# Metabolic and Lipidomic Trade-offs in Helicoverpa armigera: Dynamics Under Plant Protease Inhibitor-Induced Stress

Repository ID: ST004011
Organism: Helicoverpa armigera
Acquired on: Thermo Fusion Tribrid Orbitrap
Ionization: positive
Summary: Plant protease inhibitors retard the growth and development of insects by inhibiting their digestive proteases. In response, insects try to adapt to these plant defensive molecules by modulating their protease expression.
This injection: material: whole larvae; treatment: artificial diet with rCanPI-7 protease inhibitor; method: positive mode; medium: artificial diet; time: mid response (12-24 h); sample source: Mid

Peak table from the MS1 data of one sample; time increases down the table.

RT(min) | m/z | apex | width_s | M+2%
9.52 | 616.417 | 2.1e5 | 17 | -
9.52 | 596.511 | 2.0e5 | 13 | -
9.52 | 976.738 | 2.0e5 | 17 | 28
9.52 | 709.569 | 1.6e5 | 24 | -
9.52 | 794.528 | 1.6e5 | 17 | -
9.52 | 591.477 | 9.4e4 | 33 | -
9.52 | 621.372 | 9.0e4 | 19 | -
9.52 | 641.514 | 8.4e4 | 11 | -
9.52 | 589.479 | 7.1e4 | 35 | -
9.52 | 291.193 | 7.0e4 | 39 | -
9.52 | 708.454 | 6.7e4 | 8 | -
9.52 | 828.549 | 6.0e4 | 13 | -
9.52 | 763.492 | 6.0e4 | 9 | -
9.52 | 608.521 | 5.3e4 | 20 | -
9.52 | 843.544 | 5.3e4 | 8 | -
9.52 | 698.471 | 5.3e4 | 7 | -
9.52 | 596.484 | 4.9e4 | 8 | -
9.52 | 597.484 | 4.5e4 | 11 | -
9.52 | 652.509 | 4.4e4 | 17 | -
9.55 | 522.412 | 1.8e5 | 9 | -
9.55 | 622.500 | 1.7e5 | 32 | -
9.55 | 661.510 | 1.5e5 | 13 | -
9.55 | 683.492 | 8.1e4 | 8 | -
9.55 | 758.492 | 7.6e4 | 19 | -
9.55 | 696.573 | 7.3e4 | 30 | -
9.55 | 949.405 | 6.0e4 | 8 | -
9.55 | 599.376 | 5.6e4 | 98 | -
9.55 | 621.389 | 5.6e4 | 37 | -
9.55 | 489.813 | 5.2e4 | 56 | -
9.55 | 577.441 | 4.6e4 | 28 | -
9.55 | 569.414 | 4.5e4 | 15 | -
9.58 | 762.523 | 7.9e5 | 15 | -
9.58 | 405.272 | 2.2e5 | 15 | -
9.58 | 573.484 | 2.1e5 | 17 | -
9.58 | 599.500 | 2.0e5 | 40 | -
9.58 | 767.479 | 1.4e5 | 13 | -
9.58 | 614.568 | 1.2e5 | 15 | -
9.58 | 613.620 | 8.4e4 | 11 | -
9.58 | 764.575 | 6.9e4 | 15 | -
9.58 | 808.507 | 5.7e4 | 15 | -
9.61 | 788.538 | 1.1e6 | 17 | -
9.61 | 631.489 | 1.0e6 | 22 | -
9.61 | 523.432 | 3.9e5 | 28 | -
9.61 | 745.496 | 2.0e5 | 13 | -
9.61 | 818.585 | 1.9e5 | 22 | -
9.61 | 482.490 | 1.8e5 | 15 | -
9.61 | 771.512 | 1.3e5 | 17 | -
9.61 | 806.489 | 1.2e5 | 17 | -
9.61 | 981.694 | 1.1e5 | 20 | -
9.61 | 815.476 | 9.7e4 | 9 | -
9.61 | 546.418 | 9.3e4 | 20 | -
9.61 | 828.471 | 8.9e4 | 13 | -
9.61 | 521.453 | 7.7e4 | 15 | -
9.61 | 311.256 | 7.4e4 | 124 | -
9.61 | 533.839 | 7.2e4 | 46 | -
9.61 | 479.367 | 7.0e4 | 13 | -
9.61 | 528.400 | 6.9e4 | 15 | -
9.61 | 269.209 | 5.4e4 | 306 | -
9.64 | 685.508 | 1.1e6 | 18 | -
9.64 | 784.507 | 7.7e5 | 24 | 11
9.64 | 463.143 | 5.2e5 | 185 | -
9.64 | 750.499 | 4.7e5 | 13 | -
9.64 | 703.534 | 4.3e5 | 22 | -
9.64 | 707.490 | 4.1e5 | 11 | -
9.64 | 511.374 | 3.8e5 | 7 | -
9.64 | 629.472 | 3.7e5 | 19 | -
9.64 | 740.518 | 3.6e5 | 15 | -
9.64 | 533.453 | 3.5e5 | 20 | -
9.64 | 676.546 | 3.2e5 | 13 | -
9.64 | 507.420 | 3.0e5 | 9 | -
9.64 | 412.412 | 2.9e5 | 13 | -
9.64 | 793.494 | 2.9e5 | 13 | -
9.64 | 785.538 | 2.8e5 | 13 | -
9.64 | 534.448 | 2.8e5 | 11 | -
9.64 | 489.310 | 2.7e5 | 7 | -
9.64 | 305.266 | 2.7e5 | 19 | -
9.64 | 533.428 | 2.7e5 | 7 | -
9.64 | 446.116 | 2.7e5 | 72 | -
9.64 | 533.337 | 2.6e5 | 11 | -
9.64 | 669.445 | 2.5e5 | 15 | -
9.64 | 718.523 | 2.3e5 | 7 | -
9.64 | 605.472 | 2.3e5 | 28 | -
9.64 | 965.698 | 2.3e5 | 9 | -
9.64 | 622.520 | 2.1e5 | 19 | -
9.64 | 784.580 | 2.1e5 | 7 | -
9.64 | 595.429 | 2.1e5 | 26 | -
9.64 | 275.199 | 1.9e5 | 11 | -
9.64 | 482.401 | 1.6e5 | 20 | -
9.67 | 762.502 | 9.9e5 | 11 | -
9.67 | 540.458 | 3.8e5 | 22 | -
9.67 | 733.505 | 3.7e5 | 9 | -
9.67 | 680.476 | 1.5e5 | 215 | -
9.67 | 784.485 | 1.4e5 | 9 | -
9.67 | 470.360 | 1.1e5 | 15 | -
9.67 | 577.363 | 1.1e5 | 30 | -
9.67 | 465.139 | 9.8e4 | 32 | -
9.67 | 684.479 | 9.4e4 | 11 | -
9.67 | 490.422 | 8.6e4 | 54 | -
9.67 | 768.513 | 7.9e4 | 17 | -
9.67 | 555.851 | 7.3e4 | 9 | -
